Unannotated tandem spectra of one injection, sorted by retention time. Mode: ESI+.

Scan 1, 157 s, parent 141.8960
# 0-10%
103.0132 120.0251
# 10-30%
60.9866
# 30-100%
102.0138

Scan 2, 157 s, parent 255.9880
# 0-10%
190.9160 198.0755 216.0240
# 10-30%
133.0004 140.9574 173.0403 215.0544
# 30-100%
155.0301 199.0152 217.0332

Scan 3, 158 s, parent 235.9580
# 10-30%
132.9641 152.0314 176.9550 189.0442 195.0215 195.1157 195.9310 197.0396
# 30-100%
194.9573 199.0200

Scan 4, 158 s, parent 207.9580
# 0-10%
120.0582 138.9697 151.0391 168.9538 169.0427
# 10-30%
166.9605 189.0322 190.9874
# 30-100%
171.0148 171.0273

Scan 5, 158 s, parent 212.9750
# 0-10%
127.0337 189.0309 198.0742
# 10-30%
92.9034 143.0285 172.0297
# 30-100%
131.9298 133.9285 171.0220 173.0388

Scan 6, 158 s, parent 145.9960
# 0-10%
55.9404 86.0262 120.0414 120.0808 130.0674
# 10-30%
78.9995 88.9833 102.0111
# 30-100%
128.0510 130.0092

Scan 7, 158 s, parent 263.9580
# 0-10%
126.9863 156.9645 178.9685 205.9129 222.0343 226.0146
# 10-30%
225.0703
# 30-100%
160.9591 204.9501 222.9623

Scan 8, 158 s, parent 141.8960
# 0-10%
103.9603 120.0195
# 10-30%
60.9875
# 30-100%
102.0137

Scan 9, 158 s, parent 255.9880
# 10-30%
109.0379 155.0296 164.0072 200.0209 214.0381 216.0273 240.0862
# 30-100%
133.0023 199.0183 217.0289

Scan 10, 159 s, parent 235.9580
# 10-30%
191.1349 196.9884
# 30-100%
150.9669 174.9825 176.9525 194.9524 194.9663 195.9299 197.0405 199.0195

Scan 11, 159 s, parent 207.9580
# 10-30%
107.0560 148.9501 167.9332 169.0473 178.0868
# 30-100%
128.9489 136.0735 166.9608 169.0095 171.0254

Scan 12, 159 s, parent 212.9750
# 10-30%
90.9033 129.0189 129.9354 133.9260 136.0863 156.9513 157.0485 174.0582
# 30-100%
131.9316 171.0220

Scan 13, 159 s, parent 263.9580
# 0-10%
192.1036 198.9691 205.9126
# 10-30%
147.9035 160.9615 170.1127 221.9853 222.9626
# 30-100%
180.9595 204.9509

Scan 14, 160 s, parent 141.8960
# 0-10%
120.0257
# 10-30%
60.9873
# 30-100%
102.0143

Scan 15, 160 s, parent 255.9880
# 10-30%
112.9234 132.9986 213.0024 214.0005 217.0316 229.0663
# 30-100%
195.9374 199.0193 214.9193 217.0192

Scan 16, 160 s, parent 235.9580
# 0-10%
132.9649 150.9634 154.0176 198.0295
# 10-30%
176.9523 194.9539 194.9703 199.0209
# 30-100%
153.0133 197.0028

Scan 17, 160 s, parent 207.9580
# 0-10%
138.9645 169.0403 179.0880
# 10-30%
96.9630 136.0759 167.0266 171.0222 178.0886 187.0193
# 30-100%
169.0071

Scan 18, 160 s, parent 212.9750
# 10-30%
90.9082 131.9375 133.9276 143.0279 159.0660 172.0352 173.0363 196.0180
# 30-100%
131.9300 171.0230

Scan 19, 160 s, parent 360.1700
# 10-30%
102.0903 230.9532 248.8850 281.1105 300.9914 304.0286 318.0499 319.0838 322.8822
# 30-100%
321.9794

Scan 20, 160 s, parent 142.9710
# 0-10%
103.9563 121.0298 127.0828 135.9676
# 10-30%
60.9858 120.0228
# 30-100%
102.0137

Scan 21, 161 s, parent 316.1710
# 0-10%
84.0833 115.0418 184.1701 260.1534
# 10-30%
159.0642 176.0926 217.1273
# 30-100%
216.1226

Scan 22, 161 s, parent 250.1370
# 0-10%
102.0939 116.1059 164.9949 204.9526 212.0550 233.9961
# 10-30%
141.0423 161.0486
# 30-100%
169.0095 212.9990

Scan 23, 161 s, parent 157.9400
# 0-10%
63.0034 115.0225 129.0674 131.0888 139.0380
# 10-30%
116.0324 119.0873 131.0635
# 30-100%
106.9892 130.0639

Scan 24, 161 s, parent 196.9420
# 0-10%
72.9851 96.9632 113.0229 113.9639 138.9666 155.0278 159.0027
# 30-100%
106.9917 116.9768 158.0019

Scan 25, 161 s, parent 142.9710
# 0-10%
60.9880 103.9575 117.0549 120.0211 125.0272
# 30-100%
102.0134

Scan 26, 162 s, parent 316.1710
# 0-10%
102.0907 115.0381 177.0954 188.9064 217.1256 218.1317 277.0069
# 10-30%
159.0643 176.0932
# 30-100%
216.1240

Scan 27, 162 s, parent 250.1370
# 10-30%
116.1094 123.1270 166.9775 169.0176 181.9662 183.0203 209.0800
# 30-100%
169.0065 211.0569 212.9996

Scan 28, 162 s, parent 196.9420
# 0-10%
72.9384 88.9820 155.0279 157.0419
# 10-30%
72.9882 78.9950 113.9650
# 30-100%
106.9926 116.9767 158.0027

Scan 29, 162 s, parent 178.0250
# 10-30%
131.0683 132.0448 136.0423 160.0519
# 30-100%
96.9601 98.9631 137.9903 139.9887 160.0376 161.0394

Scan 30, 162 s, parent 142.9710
# 0-10%
103.9546 120.0252 127.0546
# 10-30%
60.9877
# 30-100%
102.0140

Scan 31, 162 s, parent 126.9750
# 30-100%
109.0266

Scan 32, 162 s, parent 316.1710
# 0-10%
99.0444 115.0412 188.9079 258.8764
# 10-30%
159.0649 176.0901 217.1267
# 30-100%
216.1237

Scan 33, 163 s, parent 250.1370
# 10-30%
160.9638 209.0439 209.0610 209.0815 212.0000 213.0638
# 30-100%
169.0113 210.9992 211.0548 212.9977

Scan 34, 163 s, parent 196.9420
# 0-10%
72.9894 79.0008 113.9659 140.9531 181.0506
# 10-30%
72.9354 159.0071
# 30-100%
106.9915 116.9764 158.0027

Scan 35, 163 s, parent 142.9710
# 0-10%
60.9869 120.0247
# 30-100%
102.0141

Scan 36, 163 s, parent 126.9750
# 30-100%
96.0131 104.0459 109.0313

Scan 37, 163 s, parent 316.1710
# 0-10%
116.1087 298.2042
# 10-30%
159.0641 176.0923 217.1265
# 30-100%
216.1232

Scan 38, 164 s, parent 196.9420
# 0-10%
72.9381 72.9874 98.0190 113.9635 138.9665 140.9534 181.9796
# 30-100%
106.9924 116.9769 158.0029

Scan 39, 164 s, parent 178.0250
# 0-10%
55.9371 114.9458 132.0438 139.9902
# 10-30%
97.9619 136.0442 137.9855
# 30-100%
96.9616 98.9625 160.0406

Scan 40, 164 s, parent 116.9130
# 10-30%
77.0356
# 30-100%
77.0421 91.0590 92.0472 92.0566

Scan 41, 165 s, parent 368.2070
# 10-30%
265.9449 267.0056 280.9809 308.0357 312.1835 320.1103
# 30-100%
303.1984 327.0846 328.7904 355.0703

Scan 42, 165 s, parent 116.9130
# 30-100%
77.0335 115.0470 115.0568

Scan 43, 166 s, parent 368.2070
# 10-30%
280.0107 289.9670 293.0083 321.0565 327.1087 328.0786 334.0577
# 30-100%
222.8963 276.0413 327.0784

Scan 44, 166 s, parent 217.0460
# 0-10%
121.9447 203.0545
# 10-30%
102.0932 133.9262 179.9952 201.0351 201.0480
# 30-100%
99.0436 159.0650 202.0505

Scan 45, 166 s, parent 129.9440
# 30-100%
75.9336 104.0492 128.0669

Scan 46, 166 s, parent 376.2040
# 30-100%
123.1149 124.1168 277.9106 291.0459 316.9561 329.1214 330.0094 334.0828 335.1624 337.0781

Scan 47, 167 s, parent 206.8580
# 10-30%
96.9628 187.0139
# 30-100%
84.9595 128.0366 138.9646 166.9577 169.0001 169.0150 169.0439 190.1215

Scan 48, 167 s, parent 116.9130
# 30-100%
59.0749 77.0391 93.0359 102.0136

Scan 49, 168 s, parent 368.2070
# 10-30%
341.1906 350.1246
# 30-100%
259.0888 311.1123 311.1248 321.1086 321.1416 327.0786 352.1844 353.1332

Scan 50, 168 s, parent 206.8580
# 30-100%
116.0546 138.9636 146.9720 165.0099 166.9569 169.0045 169.0495 170.0334 180.0831 192.0603

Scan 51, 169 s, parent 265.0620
# 0-10%
178.9725 194.9676 225.0222
# 10-30%
166.9762 222.9610 223.0161 224.0226 234.0952
# 30-100%
160.9610 204.9501

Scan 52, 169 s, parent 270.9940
# 10-30%
249.1062
# 30-100%
147.0356 185.0837 195.0710 203.0994 211.0572 213.0763 213.0873 231.0916 254.1056

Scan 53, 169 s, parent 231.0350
# 10-30%
194.0116
# 30-100%
147.0159 148.0879 148.9865 190.0260 192.9732 193.0074 195.0102 213.0816 217.0698

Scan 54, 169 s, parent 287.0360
# 10-30%
144.9143 186.0703 201.9215 248.9233 249.0339 268.9582
# 30-100%
188.9081 206.9160 223.0911 254.1099

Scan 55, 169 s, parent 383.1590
# 30-100%
213.8650 226.0100 325.2010 327.2093 341.0927 341.1746 349.0474 349.0638 367.0592 368.2237

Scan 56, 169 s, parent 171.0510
# 0-10%
102.0098 102.0177 126.0972 147.9865
# 10-30%
78.9974 86.0191 128.9479 131.0079
# 30-100%
88.9828 130.0097

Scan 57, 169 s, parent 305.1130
# 10-30%
157.8992 182.8382 221.0583 234.0069 246.9613 265.0630 272.0171
# 30-100%
223.8632 277.1114 305.1140

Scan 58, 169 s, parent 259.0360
# 10-30%
115.0524 128.0457 134.0581 156.9560 157.0463 222.0385 241.0290
# 30-100%
133.0008 201.0294 242.0928

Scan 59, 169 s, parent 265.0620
# 0-10%
153.0511 207.0368 220.1021 224.0140 226.0058
# 10-30%
223.0496 229.0681
# 30-100%
160.9596 204.9487 222.9604

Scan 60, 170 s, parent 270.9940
# 30-100%
193.0319 211.0636 213.0378 213.0846 228.0781 229.0647 231.0919 232.0968 254.0932 254.1084

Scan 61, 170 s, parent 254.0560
# 10-30%
169.0456 236.1244
# 30-100%
140.9623 151.0415 194.9721 197.0377 199.0158 212.9874 212.9999 228.0550

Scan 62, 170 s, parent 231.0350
# 30-100%
126.0517 129.0724 148.9142 150.9164 169.0851 190.9911 192.9719 193.0319 193.0461 198.0835

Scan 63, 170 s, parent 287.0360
# 10-30%
161.9143 162.0718 202.0989 205.9069 229.9278 244.0974 249.0358
# 30-100%
188.8993 188.9120 206.9207

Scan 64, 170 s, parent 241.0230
# 10-30%
112.9911 142.9086 184.0539 200.0231
# 30-100%
130.0676 183.9342 198.9332 199.0215 201.0347 201.0465

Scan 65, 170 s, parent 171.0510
# 0-10%
60.9886 90.0618 96.9613 102.0193 131.0128
# 10-30%
78.9996 86.0196 128.9527
# 30-100%
88.9827 130.0085

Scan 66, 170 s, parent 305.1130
# 30-100%
204.0189 217.9847 223.8623 234.0373 242.0937 265.0248 266.0212 268.1148 278.0191 305.1129

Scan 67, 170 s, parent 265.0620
# 0-10%
137.0220 176.9552 223.0576 227.0486
# 10-30%
207.0248 225.0693 228.2250
# 30-100%
160.9616 204.9505 222.9642

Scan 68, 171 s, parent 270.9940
# 10-30%
200.0815
# 30-100%
185.0763 190.9443 193.0077 214.0217 226.1006 231.0607 232.0207 234.0004 254.0969

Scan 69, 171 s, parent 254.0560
# 30-100%
116.1037 121.1042 147.0408 187.0614 194.9594 212.9951 213.0284 213.0669 215.0542 222.0737

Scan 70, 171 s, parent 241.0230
# 30-100%
86.0988 123.1113 123.1208 159.0195 183.9317 187.0515 199.0188 199.9303 201.0505 204.0225

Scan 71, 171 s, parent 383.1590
# 30-100%
234.9953 255.1137 325.1978 327.2105 341.2556 342.0961 349.0580 365.1523 367.0698 368.2389

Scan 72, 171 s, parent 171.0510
# 0-10%
102.0166 112.0122 128.9496 171.0502
# 10-30%
86.0184 96.9609 112.9565
# 30-100%
78.9982 88.9825 130.0088

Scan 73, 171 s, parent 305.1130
# 0-10%
202.0455 232.0197 247.0369 250.0276
# 10-30%
262.0312 280.0424 290.0231
# 30-100%
234.0343 246.0327 278.0246

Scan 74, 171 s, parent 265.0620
# 10-30%
181.9981 205.9070 223.0531 232.0227 246.0345
# 30-100%
160.9606 204.9509 206.0409 224.0468 250.0307

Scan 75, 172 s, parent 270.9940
# 10-30%
190.9468 229.0629 252.0443
# 30-100%
132.1022 188.0273 211.0564 226.1047 232.0162 233.0488 234.0343

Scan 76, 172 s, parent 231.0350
# 30-100%
133.0539 148.9133 174.0569 188.9966 189.0758 189.9279 192.0229 192.9723 193.9290 214.0548

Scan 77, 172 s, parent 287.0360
# 10-30%
144.9099 229.9172 251.0465
# 30-100%
188.9003 188.9095 199.9199 206.9180 232.0138 248.0175 250.0322

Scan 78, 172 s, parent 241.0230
# 10-30%
115.9706 142.9055 143.0219 151.9758 183.9337 183.9462 197.0769 199.0198 201.0324
# 30-100%
204.0249

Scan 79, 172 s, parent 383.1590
# 30-100%
163.0218 175.0973 274.8722 319.9912 341.1081 343.2392 345.2190 354.0528 359.9695 368.2424

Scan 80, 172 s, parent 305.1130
# 0-10%
190.0468
# 10-30%
232.0173 250.0268 260.0139 262.0265 280.0385 290.0209
# 30-100%
234.0359 246.0349 278.0237

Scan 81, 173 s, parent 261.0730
# 0-10%
151.1552 155.0814 182.0041 204.0219 222.0431 222.9626
# 10-30%
225.0313
# 30-100%
136.0755 160.9607 204.9524

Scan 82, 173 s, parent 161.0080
# 10-30%
102.0140 115.0339 116.0594 119.0593 120.0431 133.0545 133.0751
# 30-100%
116.0521 144.0446 147.0455

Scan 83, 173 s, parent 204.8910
# 30-100%
84.9598 120.9894 163.0003 164.9829 166.9514 166.9645 167.0305 178.1183 188.0361 188.1005

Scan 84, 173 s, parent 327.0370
# 10-30%
197.9309 233.0124 236.9909 246.0334 313.1159
# 30-100%
195.9310 241.1549 246.8665 283.0418 285.1304

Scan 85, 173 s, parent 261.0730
# 10-30%
133.0012 155.0803 178.9699 222.0004 222.0320 233.1314
# 30-100%
136.0760 160.9601 204.9497 222.9588

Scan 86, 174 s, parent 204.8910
# 30-100%
138.9646 148.0470 160.0483 161.0436 162.9998 167.0351 178.1196 186.0570 188.0252 188.0380

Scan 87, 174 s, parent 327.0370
# 30-100%
163.1187 195.9320 196.9297 207.0125 226.0277 246.8504 250.9642 254.0279 265.1029 283.0387

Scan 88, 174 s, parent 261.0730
# 10-30%
135.0804 160.9690 182.0749 202.0547 222.0218 227.1769
# 30-100%
160.9594 204.0240 204.9504 222.9641

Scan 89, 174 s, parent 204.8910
# 10-30%
132.0443 133.0492 135.0848 162.0396 164.0182 189.0384 190.1202
# 30-100%
164.9778 166.9606 188.0347

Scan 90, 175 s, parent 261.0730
# 10-30%
222.0240 222.0403
# 30-100%
160.9596 175.0556 178.9705 202.0479 204.0219 204.9477 222.9624 244.0852

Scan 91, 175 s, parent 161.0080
# 0-10%
108.0700 117.0321 119.0557 146.0535
# 10-30%
91.0548 119.0471 144.0321 144.0487 148.0497
# 30-100%
147.0424

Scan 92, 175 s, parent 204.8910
# 10-30%
148.9387 166.0108 183.0849
# 30-100%
161.0479 162.0599 165.0134 166.9589 183.0228 188.0332 190.1239

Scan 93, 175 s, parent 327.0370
# 30-100%
133.0886 136.0791 172.8651 195.9327 215.0497 246.8593 268.9702 285.1234 287.0717 299.1342

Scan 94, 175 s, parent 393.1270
# 0-10%
217.0967 230.1062 246.0984 343.1125 361.1294 375.1458
# 10-30%
240.0867 301.1099
# 30-100%
216.0886 300.1103

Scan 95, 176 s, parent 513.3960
# 0-10%
261.9619 303.0319 315.0435 398.8842 406.6863 421.4138 452.1251 497.0612
# 10-30%
116.1066
# 30-100%
513.3890

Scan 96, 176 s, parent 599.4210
# 10-30%
184.1682 298.1908 385.2762 474.5246 511.2379
# 30-100%
102.0931 216.1229 298.2036 302.1993 385.2591

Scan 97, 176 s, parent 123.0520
# 30-100%
107.0755 111.0329 121.1010

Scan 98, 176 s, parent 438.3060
# 10-30%
216.1214 326.0723 338.9224 355.2359 393.9966
# 30-100%
116.1034 243.0517 396.2708 397.2207 397.2514

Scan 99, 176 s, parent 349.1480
# 30-100%
136.0632 231.0950 266.0286 271.1512 282.1492 289.1081 296.2892 331.0006 331.1368 333.1285

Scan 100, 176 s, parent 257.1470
# 10-30%
133.0040 153.0488 155.0287 242.0986
# 30-100%
105.0630 116.1068 130.0686 157.0748 215.0480 228.1149

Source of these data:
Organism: Lecanicillium psalliotae
Mass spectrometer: Xevo TQ MS
Study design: Pure cultures of the hyperparasitic fungus Lecanicillium psalliotae were grown on different solid substrates (oats, brown rice, white rice, coffee) to compare their metabolite profiles. Runs include blanks and a pooled QC.
Medium: brown rice
Strain: H35
Project: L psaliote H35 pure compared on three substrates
